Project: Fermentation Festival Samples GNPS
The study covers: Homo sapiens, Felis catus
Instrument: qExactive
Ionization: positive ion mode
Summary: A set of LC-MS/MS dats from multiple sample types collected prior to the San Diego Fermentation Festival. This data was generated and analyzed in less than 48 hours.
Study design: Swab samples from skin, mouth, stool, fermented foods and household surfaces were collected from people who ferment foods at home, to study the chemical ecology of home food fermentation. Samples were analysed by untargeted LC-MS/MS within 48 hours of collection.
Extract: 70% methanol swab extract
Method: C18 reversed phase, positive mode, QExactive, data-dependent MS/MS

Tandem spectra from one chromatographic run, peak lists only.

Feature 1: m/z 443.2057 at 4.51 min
Ion m/z	137.132	139.039	151.039	163.039	165.055	181.049	195.065	219.101	257.153	263.163	275.164	301.070	319.081
relative abundance	34	170	62	96	21	106	26	32	35	28	999	30	137

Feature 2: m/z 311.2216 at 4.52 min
Ion m/z	107.049	107.086	109.101	119.086	121.101	125.096	133.101	135.117	137.096	139.075	147.044	149.096	155.106	163.111	181.122	223.133	275.200	293.210
relative abundance	335	372	604	335	346	275	387	300	364	335	295	292	539	414	385	365	935	999

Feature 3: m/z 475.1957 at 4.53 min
Ion m/z	105.034	117.091	137.060	149.023	149.060	163.075	193.086
relative abundance	167	51	43	37	999	69	93

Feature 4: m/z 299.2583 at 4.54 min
Ion m/z	107.049	107.086	109.101	111.117	119.086	121.101	123.117	125.096	133.101	135.117	141.127	147.117	149.133	161.132	175.149	189.112	245.226	263.237
relative abundance	999	365	526	380	265	322	358	807	337	264	285	317	202	267	206	321	410	236

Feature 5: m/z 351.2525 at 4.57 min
Ion m/z	105.070	107.086	109.102	119.086	121.101	133.101	135.117	147.117	149.060	149.132	151.112	161.132	175.148	231.210	241.195	259.205	277.216	351.253
relative abundance	634	765	674	768	541	648	605	764	437	375	500	999	485	330	354	760	949	538

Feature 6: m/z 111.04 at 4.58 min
Ion m/z	100.061
relative abundance	999

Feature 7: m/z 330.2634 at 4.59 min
Ion m/z	105.070	107.086	109.101	111.081	119.086	121.101	123.117	125.096	133.101	135.117	137.096	139.112	147.117	155.107	161.132	173.117	189.112	277.216
relative abundance	229	512	999	301	497	378	300	536	309	340	307	206	257	539	284	539	218	804

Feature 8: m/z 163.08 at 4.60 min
Ion m/z	103.055	105.034	116.966	131.049	139.982
relative abundance	45	412	250	154	999

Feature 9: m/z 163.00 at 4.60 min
Ion m/z	103.055	105.034	116.966	131.049	139.982	145.065
relative abundance	46	485	276	175	999	21

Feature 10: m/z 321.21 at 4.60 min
Ion m/z	109.101	131.049	137.060	145.065	159.080	163.075	177.091	179.106	191.106	205.122	261.184	275.200	303.196
relative abundance	22	163	999	54	21	521	156	22	34	38	44	33	20

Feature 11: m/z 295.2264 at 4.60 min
Ion m/z	105.070	107.086	109.101	119.086	121.101	125.096	133.101	135.117	137.096	147.117	149.132	151.112	161.132	175.112	193.122	221.117	259.205	277.216
relative abundance	294	577	625	417	499	615	392	397	246	320	255	305	232	229	217	355	282	999

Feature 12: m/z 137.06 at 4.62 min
Ion m/z	109.065	109.102	119.086	122.036	137.060
relative abundance	22	22	28	167	999

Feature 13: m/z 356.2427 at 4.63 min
Ion m/z	131.049	137.060	138.063	145.065	155.143	163.075	177.091	191.107	261.184
relative abundance	73	999	29	31	20	346	130	41	148

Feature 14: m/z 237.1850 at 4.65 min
Ion m/z	105.070	107.086	109.102	119.086	121.101	123.081	135.117	139.075	161.132	163.112	179.143	201.164	237.184
relative abundance	114	35	29	171	999	22	31	21	222	21	81	20	27

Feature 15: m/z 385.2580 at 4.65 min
Ion m/z	107.086	109.102	119.086	121.102	125.096	133.101	135.117	137.096	147.117	151.112	163.111	173.117	177.127	189.112	275.201	293.211	367.248	385.253
relative abundance	67	144	56	41	103	51	22	147	22	49	37	36	35	34	118	999	61	62

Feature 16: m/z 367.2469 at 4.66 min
Ion m/z	107.086	109.101	125.096	134.984	137.096	151.112	152.995	162.979	177.127	180.990	199.000	237.052	275.200	293.211	367.246
relative abundance	27	29	38	27	21	23	129	159	26	999	53	37	71	206	88

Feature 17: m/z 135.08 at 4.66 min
Ion m/z	105.070	107.049	107.086	109.065	115.054	117.070	119.060	135.080
relative abundance	75	21	432	44	155	185	12	999

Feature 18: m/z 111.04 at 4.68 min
Ion m/z	103.052
relative abundance	999

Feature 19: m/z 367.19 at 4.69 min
Ion m/z	107.086	109.102	119.086	125.096	134.984	151.112	152.995	162.979	163.112	177.128	180.989	199.000	237.051	275.200	293.211
relative abundance	30	39	22	44	35	22	132	153	25	20	999	51	35	88	178

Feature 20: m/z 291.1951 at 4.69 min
Ion m/z	107.049	107.086	109.101	119.086	121.101	137.096	145.101	163.111	165.091	173.096	179.107	189.127	191.106	193.122	207.138	245.190	273.185	291.195
relative abundance	164	152	343	189	142	461	179	355	184	141	227	255	177	156	714	487	332	999

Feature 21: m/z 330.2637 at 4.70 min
Ion m/z	105.070	107.086	109.102	119.086	121.101	123.117	125.096	133.101	135.117	137.096	139.112	147.117	149.132	155.107	161.132	173.117	193.122	277.216
relative abundance	271	485	999	424	577	302	405	342	368	287	472	357	401	519	294	582	271	969

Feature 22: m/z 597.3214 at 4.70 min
Ion m/z	125.096	139.038	183.099	189.112	211.094	227.128	249.110	269.133	285.128	351.175	353.228	387.234	409.218	437.214	597.322
relative abundance	43	15	68	49	196	124	40	22	9	16	19	26	440	194	999

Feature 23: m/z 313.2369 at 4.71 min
Ion m/z	107.086	109.101	113.096	119.086	121.101	123.117	133.101	135.117	137.096	137.132	147.117	149.060	149.096	149.132	161.132	243.211	261.221	279.232
relative abundance	342	999	599	215	490	424	430	382	193	313	464	328	220	317	191	276	260	803

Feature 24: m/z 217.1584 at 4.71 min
Ion m/z	105.070	107.086	119.086	121.101	133.101	143.086	147.117	149.096	155.070	159.117	161.096	161.132	173.081	176.096	185.101	189.164	199.148	217.159
relative abundance	172	151	481	226	203	146	144	256	177	217	296	664	146	155	260	302	188	999

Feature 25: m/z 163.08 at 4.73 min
Ion m/z	105.034	107.086	116.966	131.049	139.982	145.065
relative abundance	783	27	255	51	999	21

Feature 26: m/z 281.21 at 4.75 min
Ion m/z	105.070	107.086	109.101	119.086	121.101	125.096	133.101	135.117	137.096	147.116	149.096	151.112	165.127	207.138	217.159	245.190	263.200	281.211
relative abundance	67	149	181	102	120	97	110	96	276	121	82	586	105	78	74	90	999	878

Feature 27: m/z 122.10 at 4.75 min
Ion m/z	104.058	105.070	106.048	106.073	115.028	116.966	120.089	122.096
relative abundance	215	134	49	999	39	427	260	372

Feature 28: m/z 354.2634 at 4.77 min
Ion m/z	100.112	101.096	103.076	105.034	109.102	119.071	125.096	137.096	154.122	163.133	167.107	172.133	196.133	276.232	277.216	294.242	308.258	354.268
relative abundance	57	32	999	35	50	44	29	69	559	33	52	418	201	34	63	156	69	58

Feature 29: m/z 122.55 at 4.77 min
Ion m/z	100.025	105.034	105.070	106.073	116.966
relative abundance	278	265	274	503	999

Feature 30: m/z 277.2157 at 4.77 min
Ion m/z	105.070	107.086	109.101	111.081	119.086	121.101	123.117	133.101	135.117	147.117	149.132	161.132	163.148	165.127	175.148	221.154	259.205	277.216
relative abundance	109	313	164	84	153	226	86	162	329	116	194	150	85	87	92	68	125	999

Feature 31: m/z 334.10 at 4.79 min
Ion m/z	105.034	106.037	149.060	150.063	151.065	179.001	197.012	215.022	267.053	285.064	327.053	334.095
relative abundance	909	35	999	196	118	91	241	67	159	35	43	24

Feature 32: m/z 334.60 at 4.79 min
Ion m/z	105.034	106.037	149.059	150.063	151.065	179.001	197.012	198.015	215.022	267.053	268.057	285.064	327.053
relative abundance	999	104	991	261	113	86	279	26	68	165	26	28	45

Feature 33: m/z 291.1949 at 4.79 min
Ion m/z	107.049	109.101	131.085	137.096	145.101	149.096	151.112	163.112	175.111	179.107	189.127	193.122	197.012	198.015	207.138	245.190	273.185	291.195
relative abundance	284	257	196	285	196	209	237	302	272	222	241	516	458	456	552	636	416	999

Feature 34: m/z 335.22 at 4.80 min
Ion m/z	105.034	106.037	107.040	149.060	150.063	151.065	152.067	179.001	197.012	198.015	215.022	216.026	267.054	268.057	285.064	327.054	328.056	335.219
relative abundance	999	302	27	888	459	141	54	63	275	88	83	26	121	76	28	21	25	139

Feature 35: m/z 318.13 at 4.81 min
Ion m/z	105.034	106.037	107.040	108.042	149.060	150.063	151.065	152.067
relative abundance	221	219	68	30	653	999	658	439

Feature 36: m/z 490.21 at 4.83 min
Ion m/z	105.034	149.060	150.063	197.012	215.023	229.075	263.093	267.054	273.078	285.064	327.054	334.096	345.064	371.080	389.091	421.153	475.106	476.109
relative abundance	787	999	33	96	35	54	37	122	64	31	34	779	34	277	38	32	768	73

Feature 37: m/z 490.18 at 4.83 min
Ion m/z	105.034	106.037	149.060	150.063	197.012	229.074	263.093	267.053	273.077	327.053	334.096	345.064	353.067	371.080	389.091	421.154	475.106	476.109
relative abundance	830	26	999	31	92	47	40	125	57	34	766	49	25	296	46	24	802	60

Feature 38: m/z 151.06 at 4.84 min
Ion m/z	105.034	106.037	107.040
relative abundance	682	566	999

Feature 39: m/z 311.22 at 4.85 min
Ion m/z	107.049	107.086	109.101	119.086	121.101	123.080	125.096	133.101	137.096	147.044	151.112	155.106	159.117	163.112	177.127	247.206	275.200	293.211
relative abundance	602	336	506	289	313	320	254	473	699	511	490	867	262	243	285	261	637	999

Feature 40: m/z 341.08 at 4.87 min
Ion m/z	105.034	107.049	145.028	148.989	149.060	150.063	163.075	177.054	180.978	192.978	210.989	211.987	218.994	235.096	237.005	263.020	281.031	282.031
relative abundance	999	211	41	69	756	26	47	264	23	23	64	22	82	33	147	146	240	27

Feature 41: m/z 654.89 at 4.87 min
Ion m/z	149.060	163.076	337.105	338.108	339.110	340.113	341.116	341.195	506.135
relative abundance	42	21	390	945	999	583	120	41	20

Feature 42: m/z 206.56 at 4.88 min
Ion m/z	105.034	106.037	160.991	179.001	197.012
relative abundance	999	21	33	184	529

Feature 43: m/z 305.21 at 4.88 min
Ion m/z	117.070	137.060	145.065	162.067	163.075	175.075	177.091	189.091	287.200
relative abundance	56	262	421	95	26	23	999	22	21

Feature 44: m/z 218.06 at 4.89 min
Ion m/z	105.034	106.037	160.990	179.001	197.012	215.022
relative abundance	999	24	26	150	441	148

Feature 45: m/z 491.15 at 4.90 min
Ion m/z	105.034	109.101	123.080	133.101	149.060	150.063	197.012	267.053	271.115	334.096	345.062	369.185	371.080	375.141	389.093	458.664	475.106	476.109
relative abundance	756	55	38	34	999	31	105	117	116	592	30	47	278	58	47	33	614	128

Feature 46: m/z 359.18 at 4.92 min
Ion m/z	105.034	137.060	149.060	299.161	359.182
relative abundance	187	25	999	461	694

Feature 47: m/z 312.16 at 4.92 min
Ion m/z	105.034	112.076	131.049	141.070	149.060	161.059	164.106	169.065	187.075	197.059	199.075	227.070	294.214	312.159
relative abundance	36	413	60	139	46	73	45	429	28	200	234	999	103	66

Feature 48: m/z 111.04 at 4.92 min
Ion m/z	111.044	111.056	111.081	111.092
relative abundance	309	56	999	247

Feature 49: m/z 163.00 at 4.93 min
Ion m/z	105.034	107.086	116.966	131.049	139.982	145.065
relative abundance	439	27	293	25	999	36

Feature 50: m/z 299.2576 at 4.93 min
Ion m/z	107.086	109.101	111.117	119.086	121.101	123.117	133.101	135.117	137.132	141.127	147.117	149.132	155.143	161.132	163.148	175.148	245.226	263.237
relative abundance	428	999	625	439	405	736	662	315	392	649	480	308	752	449	252	360	691	348

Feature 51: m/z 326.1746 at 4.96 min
Ion m/z	103.054	124.076	131.049	135.044	137.083	150.091	161.060	164.107	165.115	204.138	227.106	255.101	326.174
relative abundance	60	44	455	49	28	106	437	21	999	21	83	45	357

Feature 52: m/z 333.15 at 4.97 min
Ion m/z	105.034	106.037	149.060	150.063
relative abundance	149	72	999	945

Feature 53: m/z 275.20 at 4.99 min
Ion m/z	121.065	133.101	146.072	151.075	159.044	160.088	165.091	176.083	177.091	189.091	191.106	205.122	257.189	275.200
relative abundance	26	26	31	516	70	29	39	26	999	59	596	157	31	400

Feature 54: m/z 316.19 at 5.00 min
Ion m/z	105.034	106.037	112.076	135.044	149.060	150.063	168.138	183.080	187.075	194.154	201.091	213.091	231.101	316.190
relative abundance	233	126	105	543	999	922	43	29	37	101	29	120	92	230

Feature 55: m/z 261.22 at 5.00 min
Ion m/z	105.070	107.086	109.101	119.086	121.101	131.086	133.101	135.117	145.101	147.117	149.132	159.117	161.132	163.148	173.132	187.148	243.211	261.221
relative abundance	195	525	169	148	492	203	176	465	226	179	353	174	178	266	219	148	570	999

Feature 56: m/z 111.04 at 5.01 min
Ion m/z	102.956	108.896	109.072
relative abundance	933	999	847

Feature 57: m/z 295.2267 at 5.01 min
Ion m/z	105.070	107.086	109.065	109.102	119.086	121.101	125.096	133.101	135.117	137.060	137.096	139.112	147.117	151.112	161.132	249.221	277.216	295.226
relative abundance	136	272	152	268	205	260	238	184	222	136	273	147	178	298	137	165	999	424

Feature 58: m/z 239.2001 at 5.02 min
Ion m/z	105.034	105.070	107.086	109.101	111.117	119.086	121.101	123.117	133.101	137.096	137.132	147.117	161.132	179.180	193.195	203.179	211.205	221.190
relative abundance	229	176	280	931	222	323	417	560	437	241	306	426	207	143	263	999	212	523

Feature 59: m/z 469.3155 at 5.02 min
Ion m/z	109.101	121.101	123.080	125.096	133.101	175.097	275.201	277.216	303.196	305.212	341.130	369.279	387.289	397.275	405.300	415.283	433.295	469.321
relative abundance	129	95	260	155	54	95	103	93	175	87	237	178	382	375	179	999	549	139

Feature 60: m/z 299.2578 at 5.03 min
Ion m/z	107.086	109.101	111.117	119.086	121.101	123.117	133.101	135.117	137.132	141.127	147.117	149.132	155.143	161.132	163.148	175.148	245.226	253.252
relative abundance	442	999	470	350	416	904	530	310	418	948	423	277	818	405	257	293	632	277

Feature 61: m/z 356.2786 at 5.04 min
Ion m/z	109.102	121.101	128.143	135.117	140.107	142.159	153.127	158.117	169.158	170.154	183.138	251.236	261.221	278.247	279.231	296.258	338.269	356.279
relative abundance	110	129	999	128	251	281	111	105	119	236	184	131	271	187	134	963	276	373

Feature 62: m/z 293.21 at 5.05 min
Ion m/z	105.070	107.086	109.101	121.101	131.086	133.101	145.101	149.096	151.112	159.117	163.111	165.127	177.127	179.143	223.133	247.205	275.200	293.211
relative abundance	31	35	32	30	35	30	32	113	79	30	107	32	35	87	74	85	96	999

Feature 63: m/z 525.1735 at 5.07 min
Ion m/z	107.085	125.096	127.111	149.096	151.111	157.084	165.127	189.015	195.098	251.124	261.109	265.141	305.099	333.094	403.176	409.125	409.254	525.175
relative abundance	7	12	7	7	6	116	6	8	8	6	170	9	165	28	58	86	9	999

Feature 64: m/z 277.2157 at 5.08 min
Ion m/z	105.070	107.086	109.101	119.086	121.101	133.101	135.117	137.060	147.044	147.117	149.132	161.133	163.148	165.055	203.107	235.169	259.205	277.216
relative abundance	178	688	225	208	856	317	999	405	280	196	458	132	138	522	120	130	121	654

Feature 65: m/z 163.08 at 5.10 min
Ion m/z	105.034	107.086	116.966	119.049	139.982	145.065
relative abundance	444	23	271	765	999	38

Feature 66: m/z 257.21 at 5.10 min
Ion m/z	107.086	109.101	111.117	113.096	119.086	121.101	123.117	127.112	133.101	137.132	139.111	147.117	161.133	193.195	203.179	211.205	221.190	257.213
relative abundance	642	999	307	796	292	389	713	243	528	351	284	528	258	316	990	330	280	240

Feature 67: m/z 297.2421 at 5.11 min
Ion m/z	107.086	109.101	111.081	121.101	123.117	133.101	135.117	137.132	141.127	149.096	149.132	161.132	173.132	183.138	233.226	243.210	261.221	279.232
relative abundance	469	708	198	999	530	229	676	322	490	201	534	204	199	429	319	315	518	602

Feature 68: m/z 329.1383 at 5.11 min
Ion m/z	105.034	119.049	149.060	163.075
relative abundance	142	333	722	999

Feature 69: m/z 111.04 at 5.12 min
Ion m/z	111.045	111.081	111.092
relative abundance	380	999	243

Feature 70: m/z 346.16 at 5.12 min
Ion m/z	105.034	119.049	149.060	163.075
relative abundance	74	243	727	999

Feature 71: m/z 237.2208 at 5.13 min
Ion m/z	107.086	109.065	109.101	111.081	111.117	119.086	121.101	123.117	135.117	137.133	139.112	149.132	161.132	163.148	177.164	184.093	219.211	237.221
relative abundance	420	208	498	108	171	91	999	373	729	249	79	478	97	346	116	81	955	879

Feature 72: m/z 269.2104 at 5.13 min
Ion m/z	107.086	109.101	111.081	119.086	121.101	123.117	127.112	133.101	135.117	137.096	141.091	149.132	151.111	155.106	159.117	177.127	223.206	251.200
relative abundance	231	365	95	101	227	153	201	158	263	113	999	272	106	300	226	90	94	162

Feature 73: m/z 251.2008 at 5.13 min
Ion m/z	107.086	109.101	111.081	119.086	121.101	123.117	127.112	133.101	135.117	137.096	141.091	149.132	151.112	155.107	195.115	215.179	233.190	251.201
relative abundance	217	614	123	154	279	176	174	106	348	317	999	105	325	105	240	133	127	338

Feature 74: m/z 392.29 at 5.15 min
Ion m/z	105.034	149.023	150.027	163.075	167.033	168.037	195.065	318.212	351.119
relative abundance	180	999	522	134	62	34	73	28	51
